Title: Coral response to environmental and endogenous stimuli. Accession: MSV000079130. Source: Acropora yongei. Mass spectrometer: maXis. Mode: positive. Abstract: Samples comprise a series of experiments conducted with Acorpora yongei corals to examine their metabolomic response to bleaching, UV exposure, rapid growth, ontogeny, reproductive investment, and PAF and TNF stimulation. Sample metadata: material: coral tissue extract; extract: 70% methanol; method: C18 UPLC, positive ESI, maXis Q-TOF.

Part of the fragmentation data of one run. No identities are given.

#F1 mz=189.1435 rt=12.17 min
	134.098   100
	135.099   16
	136.988   9
	144.080   9
	148.114   11
	149.120   56
	150.128   11
	159.085   11
	159.105   10
	160.117   14
	162.129   10
	172.108   8
	174.135   24
	175.118   11

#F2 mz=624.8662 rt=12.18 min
	158.963   25
	200.954   24
	216.924   64
	217.005   17
	226.954   100
	282.980   19
	284.929   20
	285.934   19
	294.942   17
	298.922   27
	354.893   17
	362.928   24
	436.880   17
	488.863   18

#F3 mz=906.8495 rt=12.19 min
	158.962   17
	226.951   56
	227.960   12
	297.003   9
	362.923   70
	384.080   10
	430.915   100
	430.998   12
	434.944   10
	498.901   44
	566.883   30
	606.945   10
	634.873   10
	702.879   20

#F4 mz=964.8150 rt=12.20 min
	226.951   100
	294.942   33
	362.923   42
	380.892   20
	422.889   34
	430.927   31
	447.902   19
	488.872   40
	498.910   23
	546.861   19
	556.870   29
	624.848   21
	692.846   17
	775.789   17

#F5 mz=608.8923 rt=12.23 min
	200.952   100
	201.957   10
	216.924   11
	221.088   12
	226.955   27
	249.109   11
	270.979   13
	295.158   10
	336.927   41
	408.895   12
	444.933   14
	475.480   13
	540.902   11
	606.401   12

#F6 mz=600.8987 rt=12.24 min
	150.126   14
	158.963   64
	159.971   20
	202.994   16
	226.953   100
	294.944   21
	326.915   13
	358.860   13
	362.925   30
	420.870   13
	430.916   29
	524.864   23
	566.326   15
	598.380   15

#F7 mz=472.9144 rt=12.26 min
	129.983   29
	132.988   33
	135.003   28
	158.957   14
	197.970   12
	200.950   100
	244.899   12
	265.960   13
	268.129   12
	336.911   19
	337.828   15
	352.076   21
	367.168   14
	471.241   15

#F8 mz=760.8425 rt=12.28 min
	158.969   41
	216.922   34
	226.951   100
	265.957   20
	294.943   22
	352.896   44
	353.104   20
	354.892   23
	362.927   61
	420.904   21
	430.909   27
	430.977   19
	488.876   34
	757.676   20

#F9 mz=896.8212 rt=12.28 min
	158.965   18
	200.949   16
	226.951   100
	336.938   27
	352.893   29
	362.930   20
	420.880   36
	421.888   21
	485.921   18
	488.868   22
	498.910   17
	567.909   18
	708.821   15
	783.735   17

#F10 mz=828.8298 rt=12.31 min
	200.951   17
	226.952   100
	284.993   23
	336.940   22
	352.896   48
	354.891   17
	362.921   24
	420.887   38
	421.884   24
	430.917   34
	472.912   21
	556.852   23
	608.895   19
	750.789   22

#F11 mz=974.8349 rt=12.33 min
	158.966   26
	226.955   87
	294.939   21
	362.929   65
	430.913   100
	498.901   78
	519.353   15
	540.888   21
	566.893   59
	566.941   27
	634.872   53
	636.895   15
	702.860   25
	898.837   16

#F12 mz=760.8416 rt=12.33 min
	216.926   26
	226.951   100
	284.914   27
	352.907   16
	353.096   13
	362.927   37
	420.885   41
	430.915   14
	472.899   13
	474.921   14
	503.136   15
	542.328   14
	566.909   13
	736.878   14

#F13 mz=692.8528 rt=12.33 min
	158.964   19
	226.954   100
	231.060   20
	265.113   21
	270.975   21
	284.905   21
	352.345   19
	352.901   32
	362.924   19
	420.892   26
	472.810   27
	472.901   30
	535.072   19
	662.818   19

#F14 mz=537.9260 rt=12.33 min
	129.989   21
	158.966   27
	197.984   12
	200.822   19
	200.952   100
	222.089   13
	226.950   15
	229.957   14
	242.962   16
	266.964   14
	268.957   15
	282.285   14
	303.112   13
	471.314   14

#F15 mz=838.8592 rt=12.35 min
	158.967   7
	201.014   5
	226.952   59
	228.950   5
	241.039   5
	294.939   15
	362.926   68
	393.315   6
	430.913   100
	431.920   8
	498.904   21
	566.890   11
	646.512   6
	702.870   5

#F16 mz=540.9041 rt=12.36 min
	123.046   18
	129.993   20
	135.003   50
	200.953   100
	202.985   15
	226.956   30
	228.959   20
	251.151   15
	265.194   16
	266.986   15
	268.947   15
	282.284   15
	311.147   15
	336.935   23

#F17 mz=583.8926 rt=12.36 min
	106.950   9
	107.968   10
	158.964   24
	174.938   8
	200.949   9
	203.104   11
	226.952   100
	243.941   13
	266.986   8
	310.280   11
	325.142   9
	362.920   8
	394.911   9
	458.876   10

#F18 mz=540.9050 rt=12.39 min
	129.986   24
	132.989   17
	135.001   29
	140.961   9
	197.979   9
	200.953   100
	202.965   8
	203.020   9
	226.955   13
	265.963   14
	299.234   9
	523.344   9
	525.263   9
	538.589   9

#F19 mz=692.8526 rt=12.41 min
	135.005   15
	136.005   14
	147.004   14
	158.965   22
	200.956   28
	216.924   47
	218.923   32
	226.953   100
	227.952   16
	265.970   18
	271.064   17
	336.929   20
	422.892   18
	524.866   15

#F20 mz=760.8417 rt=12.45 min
	73.996   13
	200.952   20
	216.920   15
	226.951   100
	227.952   13
	265.967   25
	352.910   20
	354.910   27
	366.906   13
	423.896   14
	430.920   31
	472.910   23
	488.874   15
	608.870   18

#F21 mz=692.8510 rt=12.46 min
	158.965   22
	159.970   21
	200.953   41
	216.925   50
	217.122   18
	226.951   100
	265.960   37
	311.154   18
	337.923   17
	352.897   46
	362.931   41
	472.910   25
	540.896   19
	558.341   18

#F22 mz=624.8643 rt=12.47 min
	140.960   16
	158.966   30
	180.109   16
	200.957   40
	216.921   84
	218.915   16
	226.951   100
	268.947   16
	270.988   17
	314.276   17
	353.227   18
	362.923   19
	434.892   16
	466.289   18

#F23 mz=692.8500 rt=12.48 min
	135.002   24
	158.965   23
	216.922   33
	218.919   23
	226.953   100
	270.985   23
	316.913   21
	326.900   19
	336.928   27
	352.893   27
	404.920   23
	407.174   20
	468.867   21
	690.638   22

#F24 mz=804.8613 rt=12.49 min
	226.953   100
	227.957   33
	265.960   18
	327.016   16
	362.924   72
	363.915   16
	425.205   16
	430.907   29
	498.894   25
	514.991   18
	566.908   27
	567.877   19
	703.851   18
	768.440   20

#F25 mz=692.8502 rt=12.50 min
	135.004   31
	158.962   18
	181.132   19
	216.925   66
	226.953   100
	265.959   41
	284.908   17
	352.900   35
	353.063   28
	353.922   25
	420.879   22
	434.900   19
	489.894   19
	614.801   17

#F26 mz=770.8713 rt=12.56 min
	158.964   18
	226.952   100
	227.948   10
	270.966   10
	294.939   27
	298.912   7
	362.925   67
	363.933   11
	430.912   40
	498.909   20
	499.909   8
	566.886   10
	702.843   6
	711.666   6

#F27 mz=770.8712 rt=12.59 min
	108.082   6
	119.085   5
	158.964   15
	226.952   100
	228.955   5
	294.939   16
	362.927   47
	363.928   7
	430.912   47
	431.912   5
	472.908   5
	498.903   8
	566.889   5
	588.845   5

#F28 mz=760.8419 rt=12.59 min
	123.039   19
	158.963   31
	218.917   17
	226.950   100
	265.962   30
	270.979   17
	336.921   17
	352.900   38
	353.910   17
	362.927   24
	420.887   23
	430.910   18
	472.903   23
	757.538   17

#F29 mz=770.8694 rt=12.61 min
	158.967   20
	226.951   100
	227.955   9
	228.951   11
	265.167   6
	294.940   34
	362.926   68
	364.934   7
	384.952   6
	423.156   6
	430.912   38
	431.907   10
	498.898   11
	566.885   9

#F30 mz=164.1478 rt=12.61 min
	93.072   5
	105.064   6
	107.073   7
	119.073   6
	120.079   35
	121.102   10
	122.085   5
	133.079   5
	133.102   5
	134.097   47
	135.104   100
	136.106   17
	148.111   22
	149.121   18

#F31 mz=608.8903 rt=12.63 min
	158.964   34
	200.951   58
	226.950   46
	268.943   16
	269.956   16
	270.977   21
	311.930   17
	336.925   100
	362.929   16
	404.820   17
	404.913   63
	408.150   16
	430.912   26
	472.901   45

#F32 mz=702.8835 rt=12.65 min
	132.993   3
	158.965   10
	226.953   100
	227.957   9
	244.967   3
	251.129   3
	294.939   19
	362.930   29
	363.345   3
	385.231   3
	430.918   17
	447.893   4
	639.419   3
	700.469   3

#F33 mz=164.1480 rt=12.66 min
	103.061   6
	106.065   6
	119.069   6
	120.083   21
	121.084   17
	122.093   6
	134.098   66
	135.104   100
	135.130   7
	136.107   28
	137.110   7
	148.114   17
	149.121   19
	161.123   6

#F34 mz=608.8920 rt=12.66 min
	158.966   12
	186.131   16
	200.953   40
	226.954   41
	242.925   19
	265.967   21
	270.980   29
	336.928   100
	404.916   20
	434.878   13
	472.904   19
	474.894   12
	540.916   14
	576.880   12

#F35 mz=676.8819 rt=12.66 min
	158.967   16
	200.951   24
	226.951   51
	227.958   17
	242.928   17
	265.967   22
	336.929   78
	362.923   19
	404.915   100
	407.207   16
	430.916   21
	472.908   63
	474.934   26
	540.892   25

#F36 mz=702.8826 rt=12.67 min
	90.976   4
	158.963   9
	226.954   100
	227.956   4
	294.941   9
	362.928   36
	363.929   3
	364.936   3
	398.241   3
	430.917   15
	431.915   6
	498.912   4
	575.638   3
	634.873   3

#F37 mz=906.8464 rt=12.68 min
	158.963   11
	226.954   48
	227.959   7
	294.940   40
	362.928   44
	363.935   13
	430.916   100
	431.917   12
	498.905   46
	566.895   21
	634.881   22
	635.877   8
	702.869   8
	838.827   10

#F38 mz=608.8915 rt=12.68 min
	90.974   19
	107.975   20
	200.954   98
	226.953   83
	243.925   17
	248.070   21
	268.931   18
	294.937   19
	336.926   100
	337.933   32
	404.916   39
	472.903   30
	503.824   20
	583.907   18

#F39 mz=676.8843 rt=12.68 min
	158.969   19
	200.953   28
	226.953   49
	265.962   42
	270.973   25
	336.928   68
	379.116   16
	401.919   18
	404.915   100
	469.929   19
	472.902   61
	566.872   18
	575.199   17
	583.918   17

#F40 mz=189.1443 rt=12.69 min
	130.060   10
	134.098   100
	135.099   12
	144.080   9
	148.108   14
	149.121   37
	150.124   13
	158.090   4
	159.094   15
	160.113   25
	171.102   9
	174.103   14
	174.132   13
	175.118   11

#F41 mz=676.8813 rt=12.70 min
	200.952   25
	226.954   100
	268.957   18
	270.978   57
	336.928   86
	337.921   17
	362.930   39
	404.920   59
	431.923   16
	472.901   35
	474.941   28
	540.886   21
	673.450   15
	674.431   18

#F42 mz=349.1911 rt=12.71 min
	149.072   58
	179.141   17
	195.001   55
	228.057   41
	230.060   100
	231.054   53
	235.138   32
	279.160   31
	302.160   36
	303.150   60
	305.163   38
	347.260   46

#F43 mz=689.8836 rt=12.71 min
	135.006   16
	151.127   20
	226.953   100
	227.955   18
	318.890   20
	352.898   28
	362.932   41
	386.228   16
	420.878   39
	430.915   23
	486.917   16
	620.518   17
	621.529   15
	686.439   19

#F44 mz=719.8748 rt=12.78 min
	158.964   34
	200.955   28
	201.952   15
	226.951   100
	235.160   14
	243.942   20
	294.946   16
	309.000   17
	310.913   18
	336.930   23
	379.921   19
	404.908   17
	473.903   20
	653.903   18

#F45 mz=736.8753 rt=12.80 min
	158.963   40
	177.088   18
	226.952   100
	272.927   15
	326.253   15
	328.918   15
	362.932   35
	406.954   22
	430.914   42
	462.877   18
	498.908   30
	566.895   16
	702.873   29
	735.365   15

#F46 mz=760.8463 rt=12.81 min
	158.966   31
	208.952   18
	216.919   29
	226.954   100
	300.156   21
	336.932   26
	352.901   48
	354.889   19
	362.924   34
	420.897   33
	422.889   28
	474.916   22
	540.874   24
	750.810   19

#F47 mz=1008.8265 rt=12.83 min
	158.970   12
	226.951   100
	293.174   13
	294.948   24
	295.116   16
	362.918   12
	371.032   13
	430.916   27
	566.897   14
	634.879   36
	667.877   14
	685.437   12
	702.902   13
	734.830   14

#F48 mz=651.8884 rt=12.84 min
	137.058   16
	157.091   16
	158.966   44
	174.947   16
	200.954   23
	226.953   100
	243.943   35
	265.965   21
	310.912   13
	336.934   20
	378.924   16
	430.906   19
	649.402   19
	650.369   14

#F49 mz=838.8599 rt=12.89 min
	158.966   10
	226.952   83
	227.957   10
	228.954   10
	294.938   29
	336.948   8
	362.927   100
	430.917   99
	431.917   12
	498.905   38
	499.908   8
	566.888   23
	634.893   15
	702.862   13

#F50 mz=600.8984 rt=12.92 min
	150.128   12
	158.966   21
	200.952   28
	226.952   100
	230.929   12
	243.942   12
	362.929   46
	378.921   12
	396.907   16
	430.916   34
	463.985   13
	466.217   12
	467.244   13
	566.896   12

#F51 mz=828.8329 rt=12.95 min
	100.960   15
	158.967   14
	226.952   100
	336.925   22
	362.925   19
	420.876   20
	421.900   17
	422.883   18
	430.928   19
	472.947   15
	556.857   22
	583.864   14
	673.883   14
	800.864   15

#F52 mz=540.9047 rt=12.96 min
	132.989   11
	140.960   11
	158.964   11
	200.952   100
	266.967   13
	268.954   14
	270.982   13
	319.060   10
	336.936   12
	339.153   15
	381.292   11
	413.277   10
	468.790   10
	539.315   16

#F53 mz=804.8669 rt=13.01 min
	158.964   19
	226.953   100
	227.956   19
	242.934   19
	256.961   19
	265.966   21
	294.936   33
	362.928   70
	430.913   67
	498.903   17
	566.875   19
	598.880   27
	634.880   31
	702.875   26

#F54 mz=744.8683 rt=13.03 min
	200.951   48
	226.953   71
	270.985   23
	336.929   57
	362.926   38
	401.939   23
	404.912   43
	430.911   35
	469.927   24
	472.900   100
	474.940   29
	540.884   42
	570.875   28
	608.883   35

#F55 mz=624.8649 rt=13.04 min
	158.967   8
	200.955   14
	216.923   18
	218.922   8
	226.952   100
	230.925   9
	287.021   9
	352.892   10
	363.931   8
	366.903   12
	404.912   10
	411.252   9
	434.896   11
	622.043   11

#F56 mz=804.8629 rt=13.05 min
	158.965   19
	226.951   100
	362.930   68
	394.904   17
	430.917   33
	434.873   17
	490.864   16
	533.043   16
	557.894   17
	566.897   16
	598.858   24
	634.870   30
	770.839   20
	776.791   17

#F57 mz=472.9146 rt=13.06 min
	129.985   19
	135.004   41
	158.964   28
	159.075   22
	174.952   26
	200.951   100
	200.988   25
	202.954   18
	226.958   38
	339.142   23
	392.227   17
	393.193   23
	402.849   20
	471.331   37

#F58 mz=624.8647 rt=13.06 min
	158.964   48
	175.952   15
	200.956   40
	216.922   57
	218.922   14
	226.951   100
	251.126   15
	294.945   23
	312.292   14
	336.931   13
	355.148   13
	420.884   14
	458.829   13
	558.322   16

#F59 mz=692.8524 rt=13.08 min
	158.964   41
	200.954   53
	216.921   42
	218.921   23
	226.952   100
	227.955   26
	270.977   42
	294.936   31
	336.925   25
	352.898   39
	362.926   43
	404.914   29
	472.910   35
	502.868   28

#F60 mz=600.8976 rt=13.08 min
	158.966   25
	200.953   24
	226.952   100
	227.956   16
	255.163   12
	294.943   23
	352.898   11
	362.928   59
	363.933   9
	430.916   66
	431.918   12
	465.210   13
	498.904   26
	566.894   12

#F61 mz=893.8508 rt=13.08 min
	158.809   19
	226.951   100
	270.978   19
	308.021   17
	362.938   32
	407.951   18
	430.921   29
	498.903   18
	558.892   35
	634.869   27
	635.008   19
	692.836   27
	702.867   23
	811.699   20

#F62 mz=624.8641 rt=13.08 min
	135.000   25
	158.966   61
	200.956   54
	216.927   78
	218.919   28
	226.953   100
	242.919   21
	270.982   39
	276.929   19
	336.937   41
	362.927   25
	404.922   23
	434.888   19
	554.356   19

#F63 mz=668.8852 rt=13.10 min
	158.967   24
	226.953   100
	294.942   14
	362.929   45
	395.921   7
	399.275   7
	422.893   7
	430.917   56
	432.919   7
	498.904   23
	535.883   7
	566.891   24
	634.871   20
	666.851   7

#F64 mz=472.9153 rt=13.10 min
	132.987   17
	135.005   36
	158.964   34
	174.955   14
	196.085   20
	199.055   15
	200.953   100
	226.951   24
	265.097   18
	305.160   16
	367.210   14
	438.229   21
	446.294   14
	457.352   15

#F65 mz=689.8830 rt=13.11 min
	158.963   28
	200.950   23
	226.951   100
	336.928   47
	352.900   40
	362.931   36
	404.917   22
	420.885   37
	430.913   45
	431.916   22
	469.911   18
	472.909   18
	608.874   32
	634.883   23

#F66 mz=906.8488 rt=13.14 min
	158.965   16
	226.953   77
	228.950   7
	294.941   7
	362.927   100
	430.914   98
	431.925   9
	432.910   10
	498.904   56
	566.886   51
	634.878   22
	635.870   7
	702.865   20
	838.830   12

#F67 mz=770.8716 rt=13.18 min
	158.963   19
	184.078   7
	226.952   100
	227.956   12
	294.938   16
	362.928   78
	363.929   13
	364.926   6
	430.915   49
	431.928   9
	498.901   9
	499.914   6
	566.893   8
	570.867   5

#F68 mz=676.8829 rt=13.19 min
	135.002   10
	158.963   23
	200.953   100
	201.964   8
	208.204   8
	226.952   50
	227.962   8
	246.952   8
	288.917   8
	336.930   57
	362.924   11
	380.942   8
	404.913   21
	424.899   14

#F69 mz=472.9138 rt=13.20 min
	90.980   13
	129.992   15
	133.000   13
	135.003   12
	140.069   11
	158.969   22
	174.957   22
	200.953   100
	201.957   12
	236.929   12
	237.122   11
	249.854   12
	292.900   11
	299.096   12

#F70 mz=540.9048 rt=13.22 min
	106.948   7
	158.965   13
	200.954   100
	201.955   10
	226.954   12
	246.956   7
	310.917   6
	324.333   7
	334.981   6
	336.926   16
	344.891   6
	350.879   6
	378.922   6
	392.885   6

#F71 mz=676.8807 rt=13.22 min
	158.967   18
	200.954   26
	226.953   36
	336.928   100
	362.926   19
	404.917   47
	428.889   14
	430.916   17
	446.887   16
	472.905   52
	508.894   12
	540.888   23
	650.883   13
	670.876   14

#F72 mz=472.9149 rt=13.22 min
	123.049   13
	136.005   12
	158.963   33
	174.951   13
	200.954   100
	226.952   15
	242.940   15
	268.873   12
	292.903   14
	346.883   13
	355.168   13
	376.902   12
	416.854   12
	417.838   13

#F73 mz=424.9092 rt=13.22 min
	90.976   17
	121.066   9
	158.960   9
	215.086   10
	220.936   100
	226.956   15
	238.947   10
	242.885   9
	263.108   8
	282.094   8
	286.921   9
	302.915   9
	361.845   8
	378.190   8

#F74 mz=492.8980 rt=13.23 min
	90.975   18
	158.963   17
	200.890   21
	220.936   80
	230.926   18
	238.947   22
	239.131   18
	280.892   17
	288.925   100
	289.919   18
	308.878   23
	311.688   18
	328.891   18
	470.857   17

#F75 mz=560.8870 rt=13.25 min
	65.916   11
	158.966   27
	211.066   9
	220.937   52
	288.924   100
	289.921   14
	290.923   12
	291.901   14
	308.877   9
	308.920   10
	309.913   9
	356.846   16
	358.833   9
	376.836   9

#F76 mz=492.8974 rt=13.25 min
	144.929   11
	158.965   13
	194.932   13
	200.955   13
	220.935   100
	224.939   11
	230.924   10
	274.937   12
	284.905   11
	288.928   32
	339.993   13
	404.937   11
	430.832   11
	491.301   16

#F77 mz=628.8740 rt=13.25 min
	158.966   22
	200.946   9
	220.937   23
	226.946   14
	282.913   9
	288.922   100
	291.915   10
	336.961   11
	409.853   10
	424.822   10
	425.943   9
	430.898   10
	446.840   9
	482.868   8

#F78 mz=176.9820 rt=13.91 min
	120.954   25
	122.950   100
	123.951   14
	124.974   19
	134.094   14
	138.953   67
	140.960   36
	148.957   16
	150.958   16
	156.974   50
	158.971   43
	159.971   14
	174.973   34
	176.980   86

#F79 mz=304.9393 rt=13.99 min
	142.014   21
	152.950   23
	191.887   22
	209.870   37
	212.922   22
	212.946   22
	227.884   35
	230.945   24
	237.884   44
	238.877   24
	239.180   23
	245.893   60
	263.906   100
	281.913   25
